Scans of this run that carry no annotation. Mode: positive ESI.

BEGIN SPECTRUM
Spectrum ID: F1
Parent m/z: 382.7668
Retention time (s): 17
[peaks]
80.9482/22.71 82.9445/22.94 138.9058/6.56 151.0018/5.42
203.0515/100.00 204.0573/7.53 205.0683/42.16 287.0491/4.34
END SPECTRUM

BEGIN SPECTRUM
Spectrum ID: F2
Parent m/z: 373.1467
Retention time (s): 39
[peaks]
151.0379/100.00 152.0440/10.46 193.0829/11.78 203.0538/12.46
211.0955/5.53 237.0233/6.35 241.0366/5.39 259.0478/9.17
373.1464/37.23
END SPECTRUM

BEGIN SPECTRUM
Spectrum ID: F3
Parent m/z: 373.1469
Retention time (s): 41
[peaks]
151.0383/100.00 193.0824/5.76 203.0532/6.98 219.0162/4.30
373.1472/24.39
END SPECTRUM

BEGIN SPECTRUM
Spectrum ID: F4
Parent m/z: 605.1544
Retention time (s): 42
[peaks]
151.0378/100.00 152.0428/14.58 193.0466/18.97 202.0494/6.37
211.0613/15.75 241.0403/14.70 249.0052/5.69 259.0499/6.45
267.0174/10.01 283.0475/12.77 285.0275/9.67 301.0622/5.32
309.0275/21.11 327.0395/37.48 328.0382/6.24 343.0722/7.29
345.0453/7.96 369.0469/17.09 373.1460/4.98 403.0926/8.33
429.0729/13.06 447.0754/14.40
END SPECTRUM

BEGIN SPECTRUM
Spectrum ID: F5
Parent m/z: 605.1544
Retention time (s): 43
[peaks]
151.0387/100.00 152.0417/8.01 193.0504/11.40 211.0579/11.90
223.0205/4.76 241.0379/14.01 259.0489/8.62 267.0162/12.92
283.0520/9.45 285.0307/17.60 309.0272/18.04 310.0289/5.10
327.0388/35.35 345.0438/6.30 369.0472/6.37 373.1513/5.26
429.0681/14.95 447.0807/7.28
END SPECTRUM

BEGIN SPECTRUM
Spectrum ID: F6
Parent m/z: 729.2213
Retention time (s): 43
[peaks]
151.0384/8.11 203.0536/14.01 207.0648/10.77 233.0403/16.67
251.0519/31.37 252.0547/7.97 336.1087/16.19 337.1068/11.15
339.1031/42.46 340.1107/6.18 369.1154/10.22 413.1049/100.00
414.1109/22.80
END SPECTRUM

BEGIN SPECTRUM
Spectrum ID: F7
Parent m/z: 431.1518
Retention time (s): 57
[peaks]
203.0515/10.22 233.0790/5.46 251.0867/20.96 252.0942/5.27
431.1519/100.00
END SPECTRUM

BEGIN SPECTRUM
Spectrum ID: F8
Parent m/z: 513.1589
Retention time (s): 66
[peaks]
251.0523/100.00 252.0542/18.52 253.0656/9.56 269.0627/4.57
283.0788/36.35 284.0820/6.81
END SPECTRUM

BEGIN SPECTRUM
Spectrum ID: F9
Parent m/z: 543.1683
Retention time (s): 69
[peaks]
251.0523/100.00 252.0541/13.38 258.1466/4.49 269.0611/9.99
283.0783/35.08
END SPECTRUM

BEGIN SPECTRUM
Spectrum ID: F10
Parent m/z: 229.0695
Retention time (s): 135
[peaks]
95.0122/5.10 95.0503/23.83 105.0435/8.06 123.0061/6.71
123.0440/16.20 141.0503/4.93 147.0422/7.51 151.0385/100.00
152.0438/14.26
END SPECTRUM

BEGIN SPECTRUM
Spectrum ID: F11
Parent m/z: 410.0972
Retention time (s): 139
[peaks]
95.0482/4.75 123.0448/8.92 147.0432/4.81 151.0389/100.00
152.0423/7.35 168.1127/30.54 181.0083/4.95 193.0491/14.72
207.0604/4.18 211.0600/10.57 233.0397/4.16 251.0516/22.33
END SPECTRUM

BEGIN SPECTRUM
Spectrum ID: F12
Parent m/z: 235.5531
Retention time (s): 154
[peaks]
98.9754/33.42 107.0483/4.75 110.9743/5.77 116.9851/18.33
122.0136/9.44 131.0151/9.08 134.9908/6.97 144.9894/4.63
146.9987/8.00 151.0382/100.00 152.0428/4.99 153.0127/5.59
158.9953/14.06 163.0071/10.46 164.0220/6.37 177.0188/6.01
181.0170/15.26 189.0071/4.87 194.0316/6.97 199.0282/4.63
206.9967/7.75 225.0093/8.23
END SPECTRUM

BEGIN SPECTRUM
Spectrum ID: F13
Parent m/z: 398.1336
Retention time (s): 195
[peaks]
107.0847/10.86 109.1030/9.14 135.0800/27.05 153.0894/24.61
168.1111/4.33 181.0853/29.22 199.0963/100.00 200.0986/8.91
219.0156/4.61 239.0891/30.32 383.1291/16.56
END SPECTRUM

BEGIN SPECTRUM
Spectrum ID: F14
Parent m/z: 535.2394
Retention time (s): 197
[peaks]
114.1019/100.00 115.1042/5.91 209.1331/4.51 253.1282/4.98
431.2284/18.73 432.2262/6.20 459.2237/6.73 503.2164/5.76
535.2372/13.00
END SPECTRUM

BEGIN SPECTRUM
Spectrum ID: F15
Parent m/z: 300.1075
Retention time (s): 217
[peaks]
124.0377/6.14 138.0560/10.09 180.0677/6.92 182.0452/7.34
194.0834/6.35 196.0612/9.53 198.0734/12.77 226.0356/7.41
226.0710/87.21 227.0744/6.00 238.0713/10.66 240.0866/100.00
241.0962/5.58 268.0782/5.51
END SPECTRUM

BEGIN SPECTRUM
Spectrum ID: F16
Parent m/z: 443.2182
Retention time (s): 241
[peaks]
174.1267/7.51 175.1337/4.73 180.0999/4.93 232.1302/4.07
280.1545/4.56 353.2171/12.79 354.2226/8.96 355.1628/4.17
381.2177/100.00 382.2175/25.93 383.2232/4.40 399.2246/4.46
443.2179/67.14
END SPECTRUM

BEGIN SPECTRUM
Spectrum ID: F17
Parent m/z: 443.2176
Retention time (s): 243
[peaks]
147.1071/4.19 161.1187/5.04 164.0707/5.04 174.1258/4.58
175.1368/4.78 179.0931/5.04 232.1329/6.19 298.1486/4.65
311.1809/4.49 321.1954/4.16 353.2241/22.01 355.2428/5.27
356.1713/4.65 381.2164/100.00 382.2207/23.41 383.2148/4.75
399.2210/4.13 400.2284/4.62 443.2156/47.09
END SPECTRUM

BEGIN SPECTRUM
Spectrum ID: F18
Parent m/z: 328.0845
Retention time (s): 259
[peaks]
150.0545/22.34 151.0593/4.38 164.0696/54.69 165.0725/4.92
208.0419/5.33 254.0480/84.81 255.0514/10.55 256.0428/4.79
268.0631/100.00 269.0670/14.21 270.0603/7.96
END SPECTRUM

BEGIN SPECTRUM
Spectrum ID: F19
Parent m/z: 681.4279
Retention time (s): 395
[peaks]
369.1862/3.99 663.4197/3.46 681.4260/100.00
END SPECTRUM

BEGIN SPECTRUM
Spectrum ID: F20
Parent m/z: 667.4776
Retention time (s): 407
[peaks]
339.2975/2.01 622.0297/30.71 623.0298/6.38 667.4750/100.00
END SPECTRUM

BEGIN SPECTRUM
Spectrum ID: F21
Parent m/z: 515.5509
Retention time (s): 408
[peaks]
104.1065/4.04 184.0729/18.64 258.2790/100.00 259.2819/20.90
END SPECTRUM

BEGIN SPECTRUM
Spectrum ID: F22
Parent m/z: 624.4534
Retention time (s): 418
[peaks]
540.0063/10.11 622.0291/100.00 624.4532/11.65
END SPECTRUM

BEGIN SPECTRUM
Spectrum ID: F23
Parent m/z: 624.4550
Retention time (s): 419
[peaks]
477.9878/4.40 540.0052/10.47 622.0288/100.00 624.4532/7.16
END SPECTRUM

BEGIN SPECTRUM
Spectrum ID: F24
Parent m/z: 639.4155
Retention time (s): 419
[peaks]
277.2094/6.86 369.1919/5.53 371.2098/5.93 493.3330/8.53
570.1595/7.13 573.3036/8.13 574.3099/5.60 581.2858/7.06
591.3177/6.73 619.3515/12.79 639.4148/100.00
END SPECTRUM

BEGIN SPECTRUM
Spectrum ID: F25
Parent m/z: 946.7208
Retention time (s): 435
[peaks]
189.1631/15.30 203.1788/19.79 205.1579/15.44 207.1742/20.26
249.1842/12.55 391.3355/4.60 409.3467/100.00 410.3499/30.59
411.3530/5.82 427.3571/25.63 428.3607/7.07 437.3415/22.85
438.3452/6.48 455.3524/11.76 456.3558/4.03 473.3636/4.42
END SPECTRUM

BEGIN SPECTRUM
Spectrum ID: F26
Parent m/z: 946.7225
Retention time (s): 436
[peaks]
189.1633/14.64 203.1784/24.07 205.1585/20.36 207.1746/19.75
249.1846/14.38 391.3367/5.15 409.3468/100.00 410.3499/29.25
411.3563/4.74 427.3575/23.33 428.3614/6.68 437.3416/23.71
438.3461/9.32 455.3521/11.60 456.3571/4.37 473.3616/4.62
END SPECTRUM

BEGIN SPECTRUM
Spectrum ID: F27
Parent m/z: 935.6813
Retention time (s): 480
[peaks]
259.2057/0.67 277.2185/1.54 278.2180/0.88 530.4459/0.54
842.6660/0.60 933.6620/4.62 935.6802/100.00
END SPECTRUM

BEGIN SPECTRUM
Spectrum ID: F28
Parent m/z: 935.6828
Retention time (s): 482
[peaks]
259.2017/2.74 481.3685/3.41 824.6529/1.68 933.6570/6.65
935.6800/100.00
END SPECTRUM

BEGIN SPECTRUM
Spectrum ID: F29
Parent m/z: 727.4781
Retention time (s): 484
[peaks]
133.0867/4.77 147.0440/6.60 563.4294/19.30 564.4204/7.87
727.4769/100.00
END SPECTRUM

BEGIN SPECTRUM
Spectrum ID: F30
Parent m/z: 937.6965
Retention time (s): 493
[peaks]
203.1280/0.77 259.2009/0.70 277.2155/2.42 279.2299/0.78
295.2278/2.04 555.4364/0.91 556.4471/0.62 933.6650/2.93
934.6682/2.76 935.6740/3.91 937.6949/100.00
END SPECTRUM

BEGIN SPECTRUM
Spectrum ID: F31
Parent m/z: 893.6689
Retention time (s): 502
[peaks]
191.1775/9.47 203.1823/6.83 205.2018/2.65 249.1806/4.64
411.3614/4.51 439.3585/21.11 440.3679/4.64 891.6550/11.69
893.6713/100.00
END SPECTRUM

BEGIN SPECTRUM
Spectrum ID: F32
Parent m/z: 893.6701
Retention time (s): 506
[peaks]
253.2158/0.56 891.6495/0.80 893.6698/100.00
END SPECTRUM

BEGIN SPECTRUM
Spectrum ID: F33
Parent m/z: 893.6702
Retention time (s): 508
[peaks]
145.1026/0.89 277.2149/1.11 547.4410/0.75 891.6537/7.37
893.6702/100.00
END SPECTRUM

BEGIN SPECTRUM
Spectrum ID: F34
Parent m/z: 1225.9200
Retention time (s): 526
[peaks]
241.1949/10.30 259.2050/34.86 275.2012/10.76 277.2166/100.00
278.2171/16.50 279.2293/11.76 295.2263/45.58 511.4145/14.15
529.4280/35.50 547.4373/27.29 553.4289/40.14 554.4223/12.90
571.4379/38.06 572.4412/14.18 589.4450/39.21 590.4506/12.94
823.6467/15.65 841.6587/15.82 883.6650/11.83 1135.8719/29.32
1136.8754/13.61 1153.8878/11.87
END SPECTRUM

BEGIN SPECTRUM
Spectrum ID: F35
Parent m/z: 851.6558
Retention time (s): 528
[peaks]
147.0453/2.55 184.0712/3.23 849.5029/1.07 849.7047/1.55
851.6594/100.00
END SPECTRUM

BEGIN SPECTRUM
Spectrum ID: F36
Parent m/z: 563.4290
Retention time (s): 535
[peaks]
263.2384/1.78 282.2807/2.10 310.3100/2.05 563.4284/100.00
END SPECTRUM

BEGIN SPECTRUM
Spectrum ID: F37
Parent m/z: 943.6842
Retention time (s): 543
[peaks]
277.2143/0.65 940.6583/0.56 941.6747/1.21 943.6853/100.00
END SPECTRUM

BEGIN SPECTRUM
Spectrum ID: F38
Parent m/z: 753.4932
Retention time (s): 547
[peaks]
109.1009/4.50 133.0990/4.53 135.1160/5.22 147.0453/16.30
184.0731/100.00 247.2056/5.26 257.1880/5.85 275.2018/26.86
276.2019/4.75 525.4332/4.53 535.4150/6.03 553.4288/11.11
554.4292/6.61 571.4351/15.60
END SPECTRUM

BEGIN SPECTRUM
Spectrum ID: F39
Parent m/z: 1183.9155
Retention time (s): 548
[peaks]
235.2043/19.37 253.2141/18.42 259.2068/20.74 277.2161/100.00
278.2193/19.24 295.2266/48.71 511.4127/28.47 529.4240/56.79
530.4290/25.22 547.4370/65.87 548.4421/22.33 553.4274/15.69
571.4378/18.92 589.4479/21.64 781.6370/17.21 799.6436/23.63
823.6464/17.03 841.6578/17.92 1075.8480/13.93 1093.8661/27.03
1094.8599/21.58 1111.8694/15.34
END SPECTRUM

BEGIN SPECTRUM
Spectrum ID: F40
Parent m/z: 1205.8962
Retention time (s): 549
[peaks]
277.2112/1.58 1203.8799/6.27 1205.8982/100.00
END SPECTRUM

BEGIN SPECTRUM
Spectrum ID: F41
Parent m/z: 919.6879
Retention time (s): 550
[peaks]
121.0992/0.72 135.1137/0.81 187.1426/0.57 243.2100/0.56
259.2039/1.25 261.2212/1.19 275.1950/0.64 277.2156/3.30
279.2307/2.48 295.2212/1.59 297.2421/0.79 537.4332/0.83
555.4465/1.48 556.4465/0.64 573.4465/2.48 591.4583/1.11
869.6927/0.75 916.6703/0.75 917.6707/0.87 919.6840/100.00
END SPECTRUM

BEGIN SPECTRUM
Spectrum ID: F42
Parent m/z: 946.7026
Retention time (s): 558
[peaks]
943.6879/4.20 944.6794/2.49 946.7046/100.00
END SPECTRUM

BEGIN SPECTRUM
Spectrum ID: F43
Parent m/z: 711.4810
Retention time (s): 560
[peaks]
109.0976/1.74 133.1007/2.66 135.1178/2.69 147.0440/19.31
147.1210/1.76 163.1455/2.17 187.0359/3.83 193.1605/2.05
217.1972/3.14 235.2042/5.78 245.2235/3.63 253.2155/3.26
263.2358/4.08 281.2497/3.83 515.4465/6.70 533.4567/6.76
547.4345/40.67 548.4343/14.04 549.4322/2.28 711.4800/100.00
END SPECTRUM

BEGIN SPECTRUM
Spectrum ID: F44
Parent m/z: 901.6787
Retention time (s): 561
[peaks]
121.1045/0.73 161.1334/0.59 259.2013/0.52 261.2153/0.75
277.2173/2.10 279.2274/1.25 295.2268/1.29 297.2455/0.69
513.4294/0.61 515.4449/0.79 532.4376/0.51 533.4689/0.60
573.4470/1.15 828.6851/0.88 845.6879/0.64 899.6580/1.35
901.6740/100.00
END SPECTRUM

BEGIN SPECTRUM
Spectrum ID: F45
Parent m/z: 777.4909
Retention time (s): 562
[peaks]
146.9784/4.96 184.0749/11.54 599.4841/3.59 613.3856/4.25
613.4456/29.20 614.4531/12.28 615.4457/4.47 721.4799/3.90
777.4943/100.00
END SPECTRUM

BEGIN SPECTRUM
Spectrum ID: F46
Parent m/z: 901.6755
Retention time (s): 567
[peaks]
899.6534/4.50 901.6747/100.00
END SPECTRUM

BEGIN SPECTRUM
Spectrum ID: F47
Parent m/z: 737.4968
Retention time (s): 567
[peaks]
147.0418/5.13 184.0737/39.70 573.4508/54.49 574.4523/13.26
734.5591/6.60 735.5366/8.66 737.4915/100.00
END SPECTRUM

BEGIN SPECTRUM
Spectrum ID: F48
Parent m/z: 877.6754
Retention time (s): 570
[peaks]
95.0879/0.55 251.2050/0.62 259.2091/0.55 261.2240/0.54
277.2178/0.84 279.2299/1.35 297.2429/0.70 305.9817/1.86
531.4404/0.51 802.6701/0.53 874.6418/1.11 875.6037/0.73
875.6610/1.04 877.6747/100.00
END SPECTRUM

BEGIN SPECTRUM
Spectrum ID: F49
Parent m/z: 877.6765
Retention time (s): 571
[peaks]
95.0839/1.06 145.1022/0.92 235.2135/1.03 253.2164/1.09
261.2200/2.32 277.2177/0.97 279.2302/8.14 297.2441/2.37
305.9792/2.49 495.4168/1.30 513.4327/2.20 531.4399/3.63
549.4534/2.12 557.4579/2.79 558.4657/1.04 809.6717/1.53
810.6711/1.76 827.6756/1.98 828.6959/1.13 874.6363/1.55
875.6591/2.10 877.6742/100.00
END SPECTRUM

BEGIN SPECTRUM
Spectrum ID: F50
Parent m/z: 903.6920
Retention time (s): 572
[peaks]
279.2299/3.26 900.6616/3.49 901.6730/48.39 903.6876/100.00
END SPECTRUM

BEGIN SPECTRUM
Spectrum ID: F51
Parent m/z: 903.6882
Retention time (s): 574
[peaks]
277.2130/2.79 279.2347/1.44 280.2310/1.48 899.6539/2.09
901.6730/21.58 903.6904/100.00
END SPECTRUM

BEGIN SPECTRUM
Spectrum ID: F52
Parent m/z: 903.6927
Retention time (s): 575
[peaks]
305.9885/0.89 899.6562/0.78 900.6614/1.32 901.6735/2.35
903.6914/100.00
END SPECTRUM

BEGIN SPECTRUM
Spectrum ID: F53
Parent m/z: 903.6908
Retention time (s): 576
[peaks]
277.2207/0.52 901.6780/2.40 903.6898/100.00
END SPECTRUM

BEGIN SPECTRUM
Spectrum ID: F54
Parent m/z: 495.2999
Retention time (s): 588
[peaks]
270.3173/1.57 495.2997/100.00
END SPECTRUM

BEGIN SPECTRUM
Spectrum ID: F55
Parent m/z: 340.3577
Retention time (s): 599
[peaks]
88.0761/10.01 340.3578/100.00
END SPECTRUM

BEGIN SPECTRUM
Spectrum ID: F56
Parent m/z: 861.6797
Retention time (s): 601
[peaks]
184.0749/1.09 268.0042/1.10 284.0004/1.99 577.5207/1.30
603.5326/2.76 858.5235/1.09 859.6674/1.24 861.6813/100.00
END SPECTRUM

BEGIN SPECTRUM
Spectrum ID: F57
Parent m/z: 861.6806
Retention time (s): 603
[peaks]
184.0778/2.54 284.8113/2.73 603.5403/9.09 859.6616/8.61
861.6794/100.00
END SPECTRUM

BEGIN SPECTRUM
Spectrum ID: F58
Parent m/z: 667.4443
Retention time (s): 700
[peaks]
475.2915/5.33 651.7807/5.80 667.4494/100.00
END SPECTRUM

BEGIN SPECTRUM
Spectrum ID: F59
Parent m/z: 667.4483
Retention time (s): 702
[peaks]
666.7701/50.44 667.1069/63.28 667.3370/4.55 667.4469/100.00
667.7844/94.87
END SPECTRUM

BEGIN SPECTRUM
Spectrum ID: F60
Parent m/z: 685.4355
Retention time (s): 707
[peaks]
683.4373/1.87 685.4352/100.00
END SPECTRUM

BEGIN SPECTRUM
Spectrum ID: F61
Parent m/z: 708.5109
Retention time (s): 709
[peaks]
439.2064/12.07 495.2651/77.93 496.2691/23.58 497.2676/4.25
551.3256/78.22 552.3342/42.29 553.3289/6.15 607.3892/97.27
608.3937/50.44 609.3850/6.20 663.4557/100.00 664.4570/46.17
665.4603/14.15 705.5201/4.21 708.5131/5.13
END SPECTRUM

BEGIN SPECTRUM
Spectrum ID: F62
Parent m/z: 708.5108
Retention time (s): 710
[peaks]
254.9837/5.04 439.1934/12.50 495.1866/6.68 495.2627/71.78
496.2670/24.45 551.3282/100.00 552.3293/36.96 553.3416/8.74
607.2993/6.13 607.3923/96.48 608.3930/49.10 609.3912/10.62
663.4532/92.53 664.4517/34.23 665.4611/13.77 686.4484/5.22
END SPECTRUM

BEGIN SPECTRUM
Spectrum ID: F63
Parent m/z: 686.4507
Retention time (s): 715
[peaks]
423.2653/3.67 671.1183/6.23 683.4249/3.95 686.4488/100.00
END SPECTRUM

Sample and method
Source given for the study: food metagenome
Mass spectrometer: maXis
Extract: ethanol-water (19:1)
Method: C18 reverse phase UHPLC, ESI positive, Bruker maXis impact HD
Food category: food_source_plant
Material: Olives_green
Setting: solid material, frozen
Study: GFOP - Food - Beverage - Data set 1
Accession: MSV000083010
